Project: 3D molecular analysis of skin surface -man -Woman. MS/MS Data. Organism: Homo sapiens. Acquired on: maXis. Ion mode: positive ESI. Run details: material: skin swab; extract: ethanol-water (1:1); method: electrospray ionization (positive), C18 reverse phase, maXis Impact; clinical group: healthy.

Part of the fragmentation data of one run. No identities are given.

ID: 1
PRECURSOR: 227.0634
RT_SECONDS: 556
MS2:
85.9863 → 30
109.0388 → 35
109.1365 → 8
115.9625 → 50
117.9616 → 48
121.1006 → 33
140.9978 → 42
143.9585 → 28
147.0885 → 32
157.0443 → 35
158.9609 → 100
169.9747 → 27
197.1019 → 18
198.1116 → 29
212.0263 → 38
224.0659 → 20
225.1335 → 21
END

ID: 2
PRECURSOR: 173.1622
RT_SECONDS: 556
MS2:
108.9765 → 84
158.9702 → 86
160.1087 → 100
END

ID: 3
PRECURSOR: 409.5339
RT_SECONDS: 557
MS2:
123.0994 → 98
233.9757 → 13
236.1600 → 61
263.9938 → 80
272.9792 → 59
310.3858 → 74
325.9123 → 67
339.1447 → 78
342.9691 → 98
349.1777 → 100
352.9021 → 87
356.3119 → 100
363.7534 → 13
371.1646 → 80
374.7152 → 11
393.3411 → 63
405.3614 → 80
407.1899 → 67
END

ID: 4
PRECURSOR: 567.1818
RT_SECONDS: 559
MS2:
110.9818 → 20
158.9678 → 21
212.0380 → 17
226.9488 → 100
245.9058 → 21
265.9630 → 16
270.9667 → 23
294.9361 → 54
305.0035 → 22
362.9252 → 71
381.2838 → 16
394.2015 → 19
413.2593 → 20
414.9965 → 24
430.9150 → 50
431.9064 → 18
431.9354 → 18
510.3353 → 17
529.8336 → 28
565.2141 → 23
565.3566 → 18
565.3945 → 19
END

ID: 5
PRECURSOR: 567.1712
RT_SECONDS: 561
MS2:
90.9755 → 14
158.9636 → 28
160.9632 → 14
226.9506 → 47
264.7859 → 17
265.9528 → 14
281.7701 → 18
285.9001 → 15
362.9238 → 39
365.9341 → 16
388.1168 → 17
404.6916 → 15
430.9099 → 100
431.9162 → 20
432.9153 → 16
496.9471 → 15
498.9084 → 23
526.9191 → 14
529.8143 → 13
554.6902 → 16
564.9346 → 15
565.3675 → 17
END

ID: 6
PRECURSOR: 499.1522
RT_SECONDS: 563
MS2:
158.9602 → 22
226.8499 → 10
226.9483 → 100
255.8766 → 11
294.9373 → 14
294.9910 → 14
324.2033 → 14
362.9232 → 72
363.9256 → 17
381.3019 → 14
388.8535 → 10
430.9112 → 51
432.9146 → 10
433.1713 → 12
433.2210 → 12
458.9477 → 10
489.4253 → 9
496.2501 → 9
496.3166 → 9
497.2701 → 13
497.2985 → 11
497.3836 → 9
END

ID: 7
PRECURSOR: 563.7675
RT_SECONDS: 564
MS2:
117.0898 → 19
127.1451 → 12
158.9661 → 15
175.1299 → 18
197.2258 → 28
202.0118 → 12
226.9494 → 71
255.2672 → 17
294.9454 → 29
296.9010 → 14
313.3090 → 21
334.0144 → 12
362.9236 → 100
362.9668 → 14
363.9304 → 16
424.2312 → 16
430.9147 → 16
431.9257 → 13
433.2376 → 13
530.7574 → 15
560.3837 → 13
561.3915 → 22
END

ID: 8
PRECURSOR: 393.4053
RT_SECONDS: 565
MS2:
183.0824 → 56
184.8826 → 74
212.8060 → 51
226.9490 → 53
248.9318 → 93
256.9571 → 54
260.2625 → 82
297.3404 → 58
302.7413 → 42
327.9549 → 63
331.1698 → 100
390.3346 → 70
391.2808 → 75
END

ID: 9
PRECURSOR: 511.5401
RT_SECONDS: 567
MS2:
128.9515 → 23
142.9372 → 100
147.1177 → 23
148.1210 → 31
184.8886 → 16
226.9494 → 39
229.0620 → 17
240.8494 → 27
243.9442 → 19
264.9291 → 25
306.8972 → 20
309.9865 → 40
375.8949 → 16
376.9334 → 22
425.1353 → 21
443.3120 → 18
507.7993 → 23
508.3286 → 16
508.5753 → 23
509.2607 → 27
509.3301 → 33
509.4148 → 31
END

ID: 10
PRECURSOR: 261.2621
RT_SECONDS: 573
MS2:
75.0686 → 63
171.1152 → 38
222.8104 → 48
228.1527 → 41
233.8898 → 28
246.2237 → 41
259.0803 → 100
259.1149 → 44
259.1627 → 9
END

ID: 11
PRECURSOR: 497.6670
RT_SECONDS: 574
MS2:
144.8477 → 11
154.1229 → 9
158.9634 → 11
182.0879 → 11
226.9499 → 100
227.9514 → 8
253.0710 → 11
258.1003 → 10
294.9299 → 32
295.0836 → 10
302.8141 → 8
360.9798 → 11
362.9218 → 21
363.9422 → 8
430.9178 → 9
453.8039 → 12
454.4612 → 10
458.3977 → 8
463.7727 → 13
467.2588 → 10
495.2274 → 10
495.3027 → 9
END

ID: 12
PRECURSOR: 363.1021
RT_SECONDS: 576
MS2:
104.9593 → 9
131.0699 → 7
135.8812 → 10
158.9629 → 31
160.9705 → 7
201.2575 → 8
215.9464 → 4
218.8391 → 4
226.7360 → 6
226.9482 → 100
227.1317 → 4
228.9436 → 8
230.0740 → 4
237.2458 → 5
270.1058 → 7
284.8678 → 5
294.9329 → 6
294.9568 → 9
309.3023 → 6
345.1094 → 9
347.1640 → 7
361.1512 → 6
END

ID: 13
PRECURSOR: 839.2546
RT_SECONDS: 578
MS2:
179.1965 → 21
226.9488 → 100
299.0100 → 16
362.9200 → 45
363.9267 → 19
364.9333 → 19
429.9369 → 22
430.9043 → 28
500.9288 → 17
566.8889 → 18
651.4771 → 17
659.2709 → 17
702.8574 → 40
703.8685 → 28
770.1373 → 19
770.8373 → 29
807.5847 → 16
810.0067 → 17
826.0440 → 17
836.5140 → 18
837.5287 → 20
837.5989 → 25
END

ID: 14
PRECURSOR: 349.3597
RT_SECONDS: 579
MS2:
132.9837 → 81
152.9788 → 41
216.9800 → 67
235.7833 → 67
305.2076 → 100
309.2571 → 65
331.2676 → 63
334.3895 → 41
347.1236 → 81
347.1681 → 98
347.1940 → 69
END

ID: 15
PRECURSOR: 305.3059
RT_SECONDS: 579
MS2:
128.9488 → 35
237.9853 → 23
261.8571 → 45
289.1204 → 5
289.9516 → 37
295.8360 → 41
303.1012 → 100
END

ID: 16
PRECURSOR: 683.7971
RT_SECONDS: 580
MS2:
132.9837 → 59
158.9649 → 72
165.8927 → 59
183.0985 → 60
209.0349 → 66
216.9214 → 88
226.9477 → 53
226.9700 → 74
270.9815 → 100
271.1569 → 72
286.2702 → 59
429.2877 → 74
432.8778 → 64
445.9244 → 72
447.9099 → 64
507.9322 → 55
515.8872 → 57
582.4296 → 71
597.3199 → 57
612.8542 → 55
682.2133 → 76
682.2704 → 64
END

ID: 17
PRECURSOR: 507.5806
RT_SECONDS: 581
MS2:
127.0401 → 43
128.0356 → 54
231.1051 → 64
304.9757 → 42
306.1026 → 55
316.1437 → 80
324.8998 → 55
351.1845 → 39
369.1812 → 48
431.2203 → 51
437.2343 → 68
438.2358 → 59
441.2610 → 90
469.3158 → 100
472.8983 → 45
474.5093 → 46
504.2850 → 38
505.1030 → 38
505.1656 → 48
505.2665 → 51
505.3132 → 29
505.3714 → 70
END

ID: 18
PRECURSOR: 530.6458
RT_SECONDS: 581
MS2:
100.1143 → 59
116.9912 → 61
226.8147 → 81
226.9500 → 100
231.0567 → 63
236.1690 → 56
238.9445 → 51
330.9750 → 49
345.1068 → 64
347.1281 → 46
362.9236 → 53
363.1652 → 57
389.2237 → 41
429.1155 → 51
433.6906 → 49
453.3599 → 53
465.2146 → 51
483.3054 → 44
483.3797 → 49
527.3358 → 44
527.9391 → 54
528.2089 → 53
END

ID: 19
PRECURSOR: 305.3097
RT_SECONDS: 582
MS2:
137.9838 → 61
147.9970 → 87
218.1099 → 100
228.2729 → 82
302.9283 → 21
303.1035 → 56
303.1445 → 74
END

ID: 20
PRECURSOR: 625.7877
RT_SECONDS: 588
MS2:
135.0050 → 32
137.1206 → 26
151.0580 → 26
158.9651 → 31
226.9458 → 26
226.9622 → 31
255.9727 → 32
294.9575 → 36
332.9215 → 35
352.8978 → 33
353.7880 → 27
364.8846 → 41
373.3100 → 29
393.3720 → 36
395.1895 → 33
395.2251 → 39
421.8856 → 28
451.3788 → 27
491.9389 → 33
597.4413 → 29
622.9501 → 29
623.3741 → 100
END

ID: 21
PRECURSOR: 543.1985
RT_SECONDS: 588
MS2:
135.0030 → 62
158.9626 → 42
269.9528 → 32
270.9760 → 100
271.9737 → 39
280.0562 → 38
375.2424 → 32
403.0844 → 27
404.8321 → 47
406.9508 → 89
430.2907 → 31
458.9266 → 38
472.9022 → 30
474.9339 → 27
500.8586 → 27
508.7942 → 33
508.8750 → 26
512.3192 → 41
540.2534 → 28
540.3135 → 28
540.8871 → 30
541.2991 → 42
END

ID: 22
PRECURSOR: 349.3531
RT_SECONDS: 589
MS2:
119.0034 → 59
182.9671 → 71
216.9249 → 70
259.0095 → 83
303.8474 → 100
309.1179 → 25
315.2881 → 61
332.2650 → 63
333.1579 → 61
347.0882 → 75
347.1244 → 51
347.1596 → 66
347.2022 → 49
END

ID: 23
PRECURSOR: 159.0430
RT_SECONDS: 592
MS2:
90.9828 → 59
92.9582 → 40
116.1060 → 31
131.0565 → 36
142.0948 → 41
144.0635 → 53
145.0707 → 33
146.0828 → 100
END

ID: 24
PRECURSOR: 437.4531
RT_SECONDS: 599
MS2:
135.0041 → 91
253.8796 → 80
270.9743 → 72
300.9826 → 67
320.8635 → 83
329.7999 → 52
371.0574 → 67
373.2339 → 91
435.1883 → 59
435.2257 → 80
435.2713 → 100
END

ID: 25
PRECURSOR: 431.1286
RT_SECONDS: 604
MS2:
99.8875 → 20
158.9612 → 55
226.9498 → 100
227.8379 → 18
227.9520 → 19
319.0020 → 23
360.2553 → 11
361.0489 → 26
362.9190 → 15
429.1859 → 24
429.2230 → 20
429.2931 → 20
END

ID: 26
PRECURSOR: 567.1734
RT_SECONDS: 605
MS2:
90.9765 → 28
137.0648 → 32
158.0109 → 22
158.9603 → 25
166.2137 → 23
184.8912 → 22
213.9256 → 25
226.9525 → 99
227.9549 → 20
228.9655 → 22
256.9673 → 26
265.9728 → 21
294.9420 → 21
295.9482 → 21
301.1620 → 28
362.9244 → 100
363.9128 → 21
430.9101 → 66
497.3919 → 28
499.9024 → 20
564.4348 → 26
565.4988 → 20
END

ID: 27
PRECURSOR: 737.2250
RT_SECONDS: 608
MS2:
123.0729 → 24
159.0082 → 24
227.0091 → 94
255.0163 → 21
266.0301 → 19
295.0193 → 21
333.2672 → 19
363.0173 → 100
381.3880 → 68
431.0136 → 37
431.0437 → 27
431.0726 → 22
449.2713 → 19
489.3256 → 19
499.0227 → 55
530.9753 → 23
567.0289 → 36
598.0106 → 21
690.9597 → 21
714.2640 → 28
735.0924 → 32
735.6700 → 49
END
